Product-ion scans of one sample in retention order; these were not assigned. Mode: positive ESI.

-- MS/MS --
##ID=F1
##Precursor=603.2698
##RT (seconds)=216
m/z       Rel. Int.
===================
227.0603  0.20
245.0709  0.40
263.0815  0.67
264.0861  0.07
415.1648  1.00
416.1685  0.22
417.1708  0.04
433.1766  0.05

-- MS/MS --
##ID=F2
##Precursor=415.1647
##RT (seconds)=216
m/z       Rel. Int.
===================
189.0463  0.06
209.0500  0.16
227.0601  0.60
228.0641  0.05
245.0705  1.00
246.0760  0.09
263.0811  0.81
264.0849  0.05
281.0916  0.05
413.2473  0.04
415.1600  0.09

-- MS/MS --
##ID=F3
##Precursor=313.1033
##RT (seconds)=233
m/z       Rel. Int.
===================
92.0504   0.09
108.0463  0.27
123.0456  0.05
154.0618  0.07
155.0701  0.06
156.0122  0.34
156.0776  1.00
157.0814  0.08
173.0599  0.05
218.0242  0.08
245.1026  0.09
311.0816  0.22

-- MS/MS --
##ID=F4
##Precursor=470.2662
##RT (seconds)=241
m/z       Rel. Int.
===================
123.0455  0.08
165.0933  0.06
166.0881  0.11
169.0847  0.06
180.1013  0.08
209.0815  0.11
241.0760  0.05
259.0863  0.11
267.1190  0.10
272.1513  0.05
277.1009  0.07
285.1659  0.07
297.1314  0.07
345.1827  1.00
346.1830  0.15
467.2946  0.10
468.3059  0.15
470.2645  0.43

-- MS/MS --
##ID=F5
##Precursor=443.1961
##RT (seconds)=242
m/z       Rel. Int.
===================
93.0703   0.05
101.0621  0.05
140.0692  0.05
142.0871  0.05
160.0974  0.16
228.1622  0.05
241.0754  0.41
242.0789  0.06
259.0868  1.00
260.0892  0.11
266.1744  0.08
277.0971  0.71
278.0999  0.16
295.1097  0.05
302.1974  0.21
303.2030  0.05
440.2979  0.07
443.1997  0.07

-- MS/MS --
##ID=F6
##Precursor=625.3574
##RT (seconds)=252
m/z       Rel. Int.
===================
468.2487  0.04
477.9893  0.05
540.0071  0.13
558.0181  0.04
622.0297  1.00
623.0320  0.25

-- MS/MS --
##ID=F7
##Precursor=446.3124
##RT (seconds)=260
m/z       Rel. Int.
===================
101.0634  0.19
107.0483  0.06
110.0729  0.05
121.0700  0.06
130.0878  0.06
133.0652  0.08
135.0800  0.05
136.0634  0.39
142.0870  0.19
155.1078  0.07
157.0997  0.06
159.0352  0.06
160.0982  1.00
250.1750  0.07
260.1823  0.06
314.1975  0.06
332.2088  0.18
428.3121  0.05

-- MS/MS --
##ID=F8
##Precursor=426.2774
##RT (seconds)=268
m/z       Rel. Int.
===================
97.0994   0.06
126.0932  0.07
144.1026  0.07
147.1137  0.07
149.0978  0.06
157.1040  0.06
195.0934  0.07
251.1292  0.06
272.1538  0.09
295.1538  0.07
301.1930  1.00
302.1971  0.23
334.2790  0.06
365.1954  0.08
373.0572  0.07
410.2905  0.06
424.2977  0.06
426.2747  0.45

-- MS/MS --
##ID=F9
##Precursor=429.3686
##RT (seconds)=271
m/z       Rel. Int.
===================
86.0980   0.10
111.0781  0.06
121.1036  0.05
123.0426  0.05
163.1155  0.05
165.0905  0.05
170.1198  0.05
175.0310  0.05
177.0942  0.04
291.1967  0.06
301.1918  0.05
334.2753  0.10
335.2776  0.04
393.3141  0.05
394.3191  0.04
411.3223  0.12
412.3199  0.07
429.3690  1.00

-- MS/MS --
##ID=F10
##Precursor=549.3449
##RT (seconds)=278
m/z       Rel. Int.
===================
227.1550  0.04
299.1770  0.43
300.1845  1.00
301.1886  0.21
424.2600  0.12
425.2682  0.21
426.2738  0.06
547.3134  0.06
549.3469  0.30

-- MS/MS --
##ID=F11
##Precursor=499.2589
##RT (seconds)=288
m/z       Rel. Int.
===================
251.0965  0.05
269.1071  0.41
270.1106  0.07
287.1183  0.59
288.1215  0.10
305.1288  1.00
306.1319  0.12
323.1393  0.08
499.2593  0.15

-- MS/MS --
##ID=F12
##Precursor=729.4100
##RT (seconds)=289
m/z       Rel. Int.
===================
209.0788  0.07
237.1097  0.07
267.1174  0.04
269.1078  0.08
270.1049  0.04
287.1178  0.10
305.1280  0.43
306.1355  0.06
309.1215  0.04
311.1640  0.04
323.1376  0.05
347.1820  0.04
369.1932  0.05
499.2583  1.00
500.2628  0.21
501.2654  0.05
517.2685  0.05

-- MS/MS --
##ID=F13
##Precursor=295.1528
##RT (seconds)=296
m/z       Rel. Int.
===================
107.0891  0.05
133.1032  0.05
135.0809  0.05
137.0988  0.04
139.0339  0.05
172.0842  0.04
175.0299  0.04
179.0709  0.10
202.1120  0.04
237.1104  0.07
239.0631  0.11
259.0785  0.05
264.0501  0.13
279.0745  1.00
280.0793  0.12
295.1496  0.04

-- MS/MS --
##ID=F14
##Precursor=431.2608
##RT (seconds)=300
m/z       Rel. Int.
===================
95.0866   0.04
141.0914  0.03
147.1187  0.06
187.1523  0.03
207.1400  0.03
213.1255  0.03
268.1817  0.03
431.2601  1.00

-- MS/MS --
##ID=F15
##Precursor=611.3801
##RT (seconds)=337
m/z       Rel. Int.
===================
120.0811  0.19
123.0424  0.08
181.0823  0.06
185.1368  0.06
190.1593  0.50
191.1615  0.11
197.1275  0.06
203.1432  0.07
213.1269  0.08
219.1519  0.13
220.1577  0.07
237.1093  0.06
243.1335  0.29
323.1523  0.07
365.2445  1.00
366.2491  0.19
395.2315  0.06
609.3427  0.10

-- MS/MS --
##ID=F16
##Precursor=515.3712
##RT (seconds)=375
m/z       Rel. Int.
===================
123.0422  0.07
125.0601  0.03
137.0572  0.05
163.0762  0.03
179.0640  0.05
181.0870  0.04
198.9745  0.02
209.0784  0.04
237.1084  0.03
239.1223  0.02
253.1387  0.02
295.1453  0.03
299.2603  0.03
513.3598  0.06
515.3716  1.00

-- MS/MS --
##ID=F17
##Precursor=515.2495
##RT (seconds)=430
m/z       Rel. Int.
===================
123.0453  0.57
137.0563  0.51
139.0755  0.45
165.0575  0.50
165.0899  0.41
179.0699  0.46
181.0834  0.42
193.0873  0.33
197.0791  1.00
209.0783  0.39
221.1206  0.38
251.1229  0.57
255.1205  0.54
311.1517  0.39
321.2433  0.47
325.1634  0.72
385.1859  0.45
513.3554  0.83

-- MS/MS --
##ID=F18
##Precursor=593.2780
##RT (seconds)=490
m/z       Rel. Int.
===================
123.0414  0.04
123.0804  0.02
137.0579  0.04
181.0819  0.03
195.1015  0.02
223.1021  0.02
251.1249  0.03
253.1420  0.03
295.1490  0.02
323.1474  0.03
359.0003  0.02
460.2325  0.05
461.2303  0.03
533.2545  0.14
534.2596  0.07
591.2679  0.02
591.3737  0.02
593.2774  1.00

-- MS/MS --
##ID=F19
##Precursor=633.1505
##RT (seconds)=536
m/z       Rel. Int.
===================
97.0669   0.07
123.0424  0.19
177.0897  0.11
181.0863  0.13
195.0996  0.13
197.0807  0.14
209.0824  0.08
209.1196  0.07
211.0988  0.08
237.1100  0.19
269.1357  0.10
293.1349  0.08
295.1538  0.09
329.1604  0.11
383.1776  0.08
631.3102  0.17
631.4381  0.11
633.1459  1.00

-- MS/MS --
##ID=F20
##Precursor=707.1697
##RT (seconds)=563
m/z       Rel. Int.
===================
123.0440  0.03
137.0581  0.06
163.0728  0.02
181.0850  0.03
195.1015  0.04
237.1099  0.05
255.1152  0.02
295.1527  0.04
299.0679  0.02
323.1438  0.03
329.1603  0.03
351.1783  0.03
356.0752  0.02
357.0781  0.03
369.1872  0.03
407.2075  0.03
705.3782  0.04
707.1697  1.00

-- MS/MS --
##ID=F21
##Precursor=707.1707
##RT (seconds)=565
m/z       Rel. Int.
===================
123.0419  0.14
137.0585  0.12
181.0838  0.09
193.0900  0.08
197.0802  0.08
209.0783  0.07
211.0941  0.10
237.1112  0.07
251.1298  0.08
255.1220  0.10
295.1519  0.10
309.1688  0.11
311.1470  0.07
329.1607  0.10
337.1587  0.07
367.1793  0.08
391.2499  0.07
707.1696  1.00

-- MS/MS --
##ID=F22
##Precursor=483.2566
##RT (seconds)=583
m/z       Rel. Int.
===================
123.0440  0.59
137.0580  0.19
163.0731  0.17
177.0906  0.23
179.0699  0.24
181.0840  0.26
193.0855  0.27
195.1002  0.47
209.0806  0.27
223.0958  0.29
237.1101  1.00
238.1169  0.17
251.1252  0.18
293.1346  0.20
295.1549  0.57
353.1944  0.27
481.2696  0.25
483.2605  0.28

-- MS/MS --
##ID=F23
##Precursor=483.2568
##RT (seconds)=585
m/z       Rel. Int.
===================
123.0429  0.46
179.0683  0.26
181.0846  0.23
193.0831  0.28
195.0999  0.41
197.0791  0.19
223.0960  0.25
235.1300  0.21
237.1111  1.00
238.1143  0.20
251.1268  0.24
279.1208  0.16
295.1544  0.35
311.1456  0.16
353.1942  0.25
481.2417  0.29
481.2850  0.16
483.2532  0.40

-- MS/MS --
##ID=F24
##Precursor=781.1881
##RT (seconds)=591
m/z       Rel. Int.
===================
123.0441  0.14
137.0605  0.06
151.0755  0.06
158.9647  0.07
179.0677  0.07
195.1009  0.10
197.0795  0.09
209.0819  0.09
226.9519  0.09
237.1125  0.15
255.1229  0.06
283.1169  0.06
295.1542  0.18
363.1775  0.06
365.1650  0.06
367.1740  0.06
409.2200  0.11
781.1889  1.00

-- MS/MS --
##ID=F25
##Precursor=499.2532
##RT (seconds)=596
m/z       Rel. Int.
===================
123.0436  1.00
137.0579  0.28
179.0682  0.41
179.1055  0.22
181.0849  0.54
193.0862  0.38
195.0997  0.45
197.0807  0.38
209.0791  0.19
223.0951  0.32
235.1317  0.37
237.1114  0.95
251.1271  0.26
295.1539  0.43
311.1497  0.18
325.1640  0.20
497.2725  0.26
499.2508  0.23

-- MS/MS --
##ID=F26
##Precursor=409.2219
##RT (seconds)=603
m/z       Rel. Int.
===================
123.0430  0.44
137.0586  0.23
163.0757  0.33
179.0692  1.00
179.1057  0.37
181.0833  0.26
195.0980  0.23
209.0786  0.21
221.1149  0.29
223.0959  0.41
237.1094  0.92
295.1501  0.29
349.1702  0.20
349.1954  0.33
351.1762  0.42
407.2050  0.23
407.2418  0.20
409.2207  0.65

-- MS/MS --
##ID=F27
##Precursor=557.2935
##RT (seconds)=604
m/z       Rel. Int.
===================
123.0424  0.78
137.0573  0.33
179.0693  0.40
181.0831  0.45
193.0837  0.33
195.1004  0.41
197.0796  0.23
209.0798  0.32
211.0944  0.23
223.0958  0.32
235.1316  0.26
237.1108  1.00
251.1268  0.30
255.1216  0.24
267.1203  0.39
279.1194  0.22
295.1519  0.36
311.1486  0.35

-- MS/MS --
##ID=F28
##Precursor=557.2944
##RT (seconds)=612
m/z       Rel. Int.
===================
123.0431  1.00
137.0582  0.44
181.0849  0.44
193.0848  0.36
195.0988  0.60
197.0809  0.34
209.0780  0.24
216.9264  0.21
223.0988  0.25
226.9494  0.24
235.1314  0.31
237.1115  0.88
238.1144  0.23
251.1268  0.27
253.1044  0.21
295.1544  0.52
311.1491  0.45
555.2729  0.30

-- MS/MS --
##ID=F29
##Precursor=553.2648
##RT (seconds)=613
m/z       Rel. Int.
===================
123.0429  0.60
179.0680  0.26
181.0881  0.46
195.1006  0.37
197.0791  0.36
209.0824  0.28
223.0954  0.30
235.1328  0.26
237.1115  1.00
251.1238  0.44
255.1247  0.22
293.1362  0.31
295.1512  0.43
309.1678  0.26
311.1489  0.24
550.6360  0.55
551.2836  0.26
551.6336  0.26

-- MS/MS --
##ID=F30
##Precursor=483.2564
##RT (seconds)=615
m/z       Rel. Int.
===================
123.0429  0.72
137.0582  0.29
179.0689  0.20
181.0853  0.46
193.0839  0.21
195.1018  0.64
209.0791  0.20
223.0954  0.22
235.1292  0.23
237.1107  1.00
238.1148  0.24
251.1284  0.20
253.1398  0.16
293.1372  0.21
293.1743  0.15
295.1529  0.48
481.2404  0.36
483.2628  0.26

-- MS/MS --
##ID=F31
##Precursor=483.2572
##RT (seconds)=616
m/z       Rel. Int.
===================
123.0420  0.40
137.0581  0.24
179.0688  0.32
179.1044  0.15
181.0853  0.35
193.0848  0.25
195.1015  0.35
209.0794  0.19
223.0960  0.25
235.1311  0.17
237.1109  1.00
238.1159  0.23
293.1377  0.15
295.1524  0.48
353.1961  0.23
481.2362  0.26
481.2761  0.20
483.2555  0.28

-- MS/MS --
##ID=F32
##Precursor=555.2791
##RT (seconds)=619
m/z       Rel. Int.
===================
123.0433  0.89
137.0576  0.34
179.0699  0.39
181.0850  0.45
195.1003  0.39
197.0807  0.38
209.0798  0.30
211.0958  0.25
223.0941  0.28
235.1324  0.31
237.1095  1.00
251.1269  0.33
267.1235  0.25
293.1359  0.25
295.1527  0.39
309.1666  0.38
311.1438  0.37
553.2930  0.28

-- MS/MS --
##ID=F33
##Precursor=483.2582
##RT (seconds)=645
m/z       Rel. Int.
===================
123.0421  0.46
179.0697  0.36
181.0839  0.44
193.0846  0.20
195.1008  0.52
209.0796  0.18
209.1142  0.16
221.1160  0.16
223.0968  0.18
235.1326  0.21
237.1107  1.00
238.1137  0.16
251.1294  0.19
293.1408  0.20
295.1534  0.45
353.1932  0.16
481.2733  0.18
483.2571  0.31

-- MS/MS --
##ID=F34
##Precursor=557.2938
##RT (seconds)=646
m/z       Rel. Int.
===================
123.0422  0.74
137.0593  0.41
158.9659  0.27
179.0679  0.27
181.0850  0.51
193.0861  0.35
195.0993  0.52
197.0793  0.38
223.0944  0.26
226.9495  0.27
237.1110  1.00
251.1271  0.36
267.1229  0.27
295.1538  0.41
311.1468  0.31
369.1846  0.22
555.2916  0.29
557.2912  0.25

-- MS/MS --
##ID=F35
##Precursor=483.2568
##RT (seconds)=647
m/z       Rel. Int.
===================
123.0425  0.53
137.0572  0.20
163.0764  0.21
179.0692  0.54
181.0838  0.60
195.1010  0.50
197.0798  0.27
209.0792  0.26
221.1179  0.23
223.0961  0.20
235.1313  0.29
237.1100  1.00
238.1131  0.21
295.1540  0.63
309.1683  0.26
481.2445  0.23
481.2729  0.26
483.2570  0.22

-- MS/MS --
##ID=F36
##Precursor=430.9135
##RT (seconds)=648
m/z       Rel. Int.
===================
90.9772   0.61
123.0431  0.20
124.0462  0.08
137.0596  0.18
158.9656  1.00
181.0826  0.14
193.0821  0.08
195.1011  0.18
197.0797  0.08
209.0791  0.22
226.9532  0.32
237.1127  0.14
295.1154  0.27
295.1506  0.09
375.2185  0.12
429.2287  0.10
429.2697  0.14
429.3197  0.23

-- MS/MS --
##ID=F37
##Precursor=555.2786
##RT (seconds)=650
m/z       Rel. Int.
===================
123.0428  0.75
137.0592  0.31
158.9668  0.19
165.0522  0.24
179.0680  0.28
181.0844  0.34
193.0849  0.36
195.1003  0.32
209.0822  0.29
211.0938  0.19
226.9512  0.22
235.1325  0.27
237.1115  1.00
251.1266  0.38
295.1530  0.59
311.1537  0.23
553.3010  0.25
555.2821  0.24

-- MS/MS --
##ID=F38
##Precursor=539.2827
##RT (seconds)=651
m/z       Rel. Int.
===================
123.0424  0.95
137.0565  0.36
179.0706  0.31
181.0838  0.55
193.0846  0.29
195.0980  0.35
200.9531  0.31
209.0790  0.37
223.0963  0.27
237.1109  1.00
251.1273  0.47
282.2797  0.37
293.1363  0.31
295.1539  0.55
307.1559  0.27
409.2198  0.26
537.2628  0.36
539.2865  0.28

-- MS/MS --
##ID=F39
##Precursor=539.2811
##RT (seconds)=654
m/z       Rel. Int.
===================
123.0433  0.63
179.0674  0.33
181.0826  0.76
193.0839  0.33
195.0997  0.55
197.0780  0.23
209.0793  0.24
221.1169  0.29
223.0942  0.28
235.1310  0.31
237.1111  1.00
251.1273  0.40
293.1420  0.25
295.1532  0.71
309.1304  0.27
309.1670  0.31
537.2662  0.40
539.2877  0.37

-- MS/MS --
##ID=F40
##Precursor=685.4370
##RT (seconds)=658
m/z       Rel. Int.
===================
123.0430  0.04
137.0587  0.03
181.0838  0.03
193.0854  0.03
195.1020  0.03
197.0798  0.03
209.0809  0.02
226.9534  0.02
237.1100  0.05
251.1254  0.02
255.1211  0.02
295.1523  0.04
323.1471  0.02
329.1636  0.02
369.1916  0.02
381.1931  0.02
385.1875  0.02
685.4383  1.00

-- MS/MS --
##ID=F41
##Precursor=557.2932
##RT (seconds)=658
m/z       Rel. Int.
===================
123.0430  0.84
137.0586  0.67
158.9655  0.38
179.0692  0.39
181.0856  0.56
193.0883  0.49
195.0999  0.73
197.0802  0.47
209.0799  0.39
226.9523  0.42
235.1306  0.42
237.1109  1.00
251.1275  0.52
267.1182  0.35
295.1540  0.89
309.1671  0.43
311.1474  0.38
555.2764  0.41

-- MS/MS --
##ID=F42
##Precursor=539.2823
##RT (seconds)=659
m/z       Rel. Int.
===================
123.0429  1.00
177.0912  0.31
179.0686  0.49
179.1083  0.27
181.0845  0.54
193.0860  0.36
195.0995  0.52
200.9532  0.28
209.0787  0.30
235.1330  0.39
237.1109  0.94
251.1263  0.41
277.1432  0.26
282.2822  0.29
295.1522  0.95
351.1799  0.27
353.1963  0.26
537.2740  0.33

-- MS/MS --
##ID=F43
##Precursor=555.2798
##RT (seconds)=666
m/z       Rel. Int.
===================
123.0431  1.00
137.0580  0.44
177.0896  0.35
179.0701  0.37
181.0841  0.69
193.0830  0.33
195.1016  0.65
197.0794  0.35
209.0788  0.30
223.0947  0.34
226.9551  0.46
235.1323  0.40
237.1108  0.93
251.1267  0.50
267.1240  0.44
295.1525  0.53
311.1493  0.50
553.2977  0.40

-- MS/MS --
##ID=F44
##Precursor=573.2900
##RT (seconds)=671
m/z       Rel. Int.
===================
123.0423  0.75
137.0584  0.40
179.0687  0.30
181.0843  0.74
193.0826  0.25
195.1013  0.44
197.0790  0.56
235.1319  0.23
237.1112  1.00
251.1277  0.38
269.1387  0.21
271.1130  0.21
295.1514  0.27
311.1471  0.52
323.1453  0.26
329.1557  0.21
571.3042  0.20
573.2955  0.23

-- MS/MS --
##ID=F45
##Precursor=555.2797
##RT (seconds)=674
m/z       Rel. Int.
===================
123.0417  0.75
137.0580  0.45
158.9659  0.40
179.0693  0.32
181.0855  0.66
195.1007  0.54
197.0803  0.31
209.0793  0.39
226.9525  0.33
237.1103  1.00
251.1289  0.55
295.1536  0.59
307.1518  0.31
311.1480  0.39
351.1804  0.33
353.1941  0.31
553.2848  0.29
555.2866  0.28

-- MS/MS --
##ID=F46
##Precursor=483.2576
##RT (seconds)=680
m/z       Rel. Int.
===================
123.0427  0.71
137.0596  0.25
179.0687  0.42
181.0858  0.29
193.0855  0.32
195.1004  0.30
209.0805  0.42
221.1169  0.21
235.1331  0.33
237.1114  1.00
251.1265  0.24
253.1078  0.19
295.1533  0.60
351.1826  0.25
353.1913  0.19
481.2431  0.29
481.2750  0.20
483.2601  0.38

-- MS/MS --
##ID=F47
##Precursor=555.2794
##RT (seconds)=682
m/z       Rel. Int.
===================
123.0430  0.61
137.0591  0.32
158.9658  0.32
179.0708  0.32
181.0854  0.44
193.0854  0.35
195.0994  0.49
197.0803  0.39
209.0775  0.24
226.9513  0.26
235.1305  0.27
237.1104  1.00
251.1250  0.37
295.1555  0.57
309.1705  0.34
311.1482  0.28
553.2976  0.30
555.2757  0.31

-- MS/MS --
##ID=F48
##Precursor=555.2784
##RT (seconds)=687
m/z       Rel. Int.
===================
123.0430  0.80
177.0905  0.32
179.0707  0.32
181.0845  0.70
193.0840  0.40
195.0998  0.94
197.0773  0.40
223.0965  0.40
226.9534  0.32
235.1319  0.46
237.1100  1.00
239.1256  0.30
251.1290  0.32
253.1037  0.29
295.1527  0.67
311.1485  0.44
553.2953  0.45
555.2801  0.44

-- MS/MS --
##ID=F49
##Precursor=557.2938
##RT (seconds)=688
m/z       Rel. Int.
===================
123.0422  0.77
179.0677  0.28
181.0835  0.67
193.0856  0.28
195.0997  0.57
197.0789  0.33
209.0801  0.41
223.0941  0.40
226.9540  0.34
235.1307  0.36
237.1105  1.00
251.1266  0.53
253.1047  0.27
255.1215  0.27
279.1230  0.30
295.1530  0.57
311.1466  0.50
557.2934  0.27

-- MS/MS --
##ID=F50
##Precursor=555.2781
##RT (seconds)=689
m/z       Rel. Int.
===================
123.0423  0.98
137.0567  0.37
158.9664  0.46
179.0688  0.42
181.0852  0.78
195.1015  0.53
197.0797  0.34
209.0792  0.53
226.9526  0.32
235.1319  0.46
237.1114  1.00
251.1270  0.58
253.1418  0.30
267.1234  0.32
295.1546  0.98
309.1674  0.39
311.1488  0.60
553.2940  0.46

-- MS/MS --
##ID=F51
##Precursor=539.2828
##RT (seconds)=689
m/z       Rel. Int.
===================
123.0430  0.69
137.0579  0.25
177.0896  0.30
179.0705  0.33
181.0838  0.50
193.0851  0.40
195.1005  0.24
235.1321  0.29
237.1110  1.00
251.1265  0.41
281.2973  0.25
282.2809  0.88
293.1369  0.27
295.1534  0.64
351.1829  0.33
537.2629  0.39
537.2966  0.27
539.2844  0.28

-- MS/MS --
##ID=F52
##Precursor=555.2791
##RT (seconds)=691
m/z       Rel. Int.
===================
123.0428  1.00
137.0585  0.28
158.9645  0.34
181.0851  0.65
193.0837  0.33
195.0986  0.35
197.0788  0.37
209.0772  0.33
221.1168  0.27
223.0975  0.29
237.1104  0.79
251.1248  0.28
253.1413  0.27
293.1419  0.28
295.1544  0.62
311.1471  0.35
367.1733  0.28
553.2954  0.28

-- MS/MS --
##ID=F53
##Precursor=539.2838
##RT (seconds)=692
m/z       Rel. Int.
===================
123.0432  0.70
179.0685  0.24
181.0860  0.74
193.0850  0.23
195.1009  0.50
197.0792  0.28
209.0811  0.25
235.1322  0.33
237.1105  1.00
251.1267  0.48
282.2802  0.51
293.1398  0.30
295.1532  0.55
351.1794  0.24
353.1948  0.27
537.2610  0.31
537.3023  0.27
539.2806  0.27

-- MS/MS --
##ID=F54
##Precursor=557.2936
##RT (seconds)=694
m/z       Rel. Int.
===================
123.0428  1.00
137.0582  0.61
158.9668  0.34
179.0711  0.37
181.0843  0.86
193.0853  0.43
195.1002  0.99
197.0792  0.53
209.0807  0.37
211.0938  0.33
237.1114  0.86
251.1277  0.51
255.1210  0.36
295.1519  0.82
309.1695  0.32
311.1476  0.51
555.3094  0.36
557.2881  0.41

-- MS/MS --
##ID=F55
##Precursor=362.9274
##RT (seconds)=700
m/z       Rel. Int.
===================
90.9783   1.00
156.9889  0.11
158.9654  0.67
179.0691  0.18
191.0690  0.24
193.0848  0.26
223.0909  0.15
226.9529  0.32
237.1107  0.53
265.1408  0.13
275.1635  0.13
295.1195  0.18
305.1355  0.24
305.2131  0.12
307.1183  0.20
307.1578  0.17
361.1581  0.11
361.2382  0.19

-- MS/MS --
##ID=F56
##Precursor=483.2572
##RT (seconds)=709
m/z       Rel. Int.
===================
123.0429  0.58
137.0584  0.30
179.0683  0.36
179.1047  0.15
181.0840  0.36
193.0855  0.23
195.1002  0.39
209.0805  0.14
223.0945  0.22
235.1316  0.22
237.1105  1.00
251.1279  0.33
277.1421  0.15
293.1368  0.26
295.1531  0.64
351.1783  0.16
481.2423  0.28
483.2573  0.22

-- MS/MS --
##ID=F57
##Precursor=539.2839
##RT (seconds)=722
m/z       Rel. Int.
===================
123.0436  0.68
137.0578  0.30
179.0691  0.40
181.0838  0.29
193.0846  0.33
195.0999  0.57
200.9539  0.57
235.1320  0.35
237.1118  1.00
251.1275  0.34
282.2794  0.37
293.1734  0.32
295.1530  0.66
309.1715  0.33
351.1825  0.33
353.1964  0.31
537.2609  0.30
539.2821  0.37

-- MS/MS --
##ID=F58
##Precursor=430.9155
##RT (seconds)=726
m/z       Rel. Int.
===================
64.9789   0.07
80.9483   0.07
90.9782   0.51
123.0431  0.30
132.9891  0.09
137.0606  0.12
158.9654  1.00
181.0849  0.08
195.0987  0.09
209.0785  0.20
223.0946  0.07
226.9521  0.30
238.1130  0.08
295.1167  0.07
297.1331  0.10
428.2405  0.10
429.2312  0.11
429.3160  0.16

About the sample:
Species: Ceratotherium simum simum
Mass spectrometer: maXis
Study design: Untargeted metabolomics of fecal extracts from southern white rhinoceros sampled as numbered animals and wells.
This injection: extract: methanol; material: feces; method: C18 RP-UHPLC, positive mode, Bruker maXis Impact
Study: SD Zoo - TheWilds - Maxis
Keywords: Rhino, fecal
